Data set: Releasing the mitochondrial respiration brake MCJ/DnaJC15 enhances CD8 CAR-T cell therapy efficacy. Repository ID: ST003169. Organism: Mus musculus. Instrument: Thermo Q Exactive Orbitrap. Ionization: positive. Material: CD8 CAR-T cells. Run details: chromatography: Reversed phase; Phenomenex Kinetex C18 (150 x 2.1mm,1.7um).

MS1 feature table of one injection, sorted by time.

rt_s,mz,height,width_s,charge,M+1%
140,286.310,4.6e4,6,-,-
140,546.366,4.6e4,2,-,-
140,449.829,5.9e5,2,-,-
140,338.290,1.4e5,2,-,-
140,451.805,3.3e5,3,2,64
140,440.814,8.3e4,2,-,-
141,277.237,1.6e5,2,-,-
141,294.264,1.5e5,2,-,-
141,299.219,1.5e5,2,1,20
141,880.621,6.7e4,2,1,52
141,531.690,5.0e4,2,3,96
141,427.314,1.1e6,2,2,41
141,84.286,6.0e5,4,-,-
141,401.341,4.3e5,7,1,29
141,429.792,3.9e5,2,2,39
141,473.818,2.7e5,3,-,-
141,312.230,2.3e5,2,-,-
141,836.594,2.0e5,2,1,39
141,284.222,1.8e5,2,-,-
141,289.154,1.4e5,2,-,-
141,414.358,1.3e5,6,-,-
141,211.109,1.1e5,2,-,-
141,418.801,7.5e4,2,2,58
141,219.195,7.1e4,2,-,-
141,180.990,6.8e4,11,-,-
141,322.295,6.3e4,3,-,-
141,744.494,4.9e4,2,2,85
141,463.343,4.8e4,2,-,-
141,243.136,4.4e4,2,-,-
141,182.985,1.1e6,14,-,-
141,281.295,9.1e5,6,1,19
141,792.569,4.1e5,2,1,34
141,407.778,2.3e5,2,2,37
141,235.169,1.7e5,2,1,19
141,797.527,8.4e4,4,-,-
141,343.246,7.2e4,2,-,-
141,521.385,4.4e4,4,2,75
141,395.363,1.1e5,3,-,-
141,204.138,8.7e4,2,-,-
141,296.258,6.8e4,4,-,-
141,277.180,6.5e4,2,-,-
141,131.035,4.7e4,5,-,-
142,753.498,1.0e5,2,1,37
142,594.432,5.0e4,3,2,59
142,748.542,4.7e5,2,1,47
142,709.472,1.2e5,2,1,36
142,163.075,9.3e4,2,-,-
142,700.467,5.8e4,2,2,69
142,300.290,5.4e4,5,-,-
142,340.394,5.4e4,15,-,-
142,572.420,5.1e4,4,-,-
142,704.516,6.8e5,2,1,44
142,365.136,1.9e5,2,1,20
142,355.224,6.7e4,2,-,-
142,722.981,5.9e4,3,2,46
142,388.212,4.6e4,2,-,-
143,660.490,9.2e5,2,1,37
143,343.154,7.0e4,2,-,-
143,678.453,6.6e4,3,2,76
143,576.411,4.9e4,2,-,-
143,73.388,4.5e4,2,-,-
143,604.385,4.4e4,2,-,-
143,665.446,1.3e5,2,1,45
143,656.441,8.4e4,3,2,68
143,634.427,8.3e4,2,2,63
143,609.340,4.5e4,2,-,-
143,616.463,1.1e6,2,1,35
143,621.419,1.7e5,2,1,33
143,532.385,1.2e5,2,-,-
143,258.243,7.4e4,2,-,-
143,68.496,5.3e4,2,-,-
143,421.233,4.8e5,2,1,19
143,113.071,4.3e5,1,-,-
143,488.358,3.1e5,2,1,28
143,99.056,2.2e5,1,-,-
143,577.393,2.1e5,2,1,34
143,493.314,1.3e5,2,1,33
143,383.204,9.2e4,2,-,-
143,361.223,8.0e4,2,-,-
143,221.154,4.7e4,2,-,-
144,444.332,8.2e5,2,1,23
144,83.061,6.9e5,2,-,-
144,449.287,4.0e5,2,1,33
144,444.309,3.9e5,2,-,-
144,400.342,2.6e5,5,-,-
144,113.108,6.8e4,1,-,-
144,406.280,5.6e4,2,-,-
144,600.469,5.1e4,2,-,-
144,516.390,4.4e4,2,-,-
144,400.306,1.1e6,2,1,24
144,405.261,6.5e5,2,1,27
144,428.337,3.1e5,2,1,29
144,472.363,1.5e5,2,1,28
144,383.279,1.4e5,2,-,-
144,590.401,8.8e4,3,2,71
144,306.264,6.9e4,2,-,-
144,556.442,6.5e4,3,-,-
144,612.414,6.1e4,3,2,82
144,356.280,5.7e5,2,1,24
144,242.284,5.5e4,6,-,-
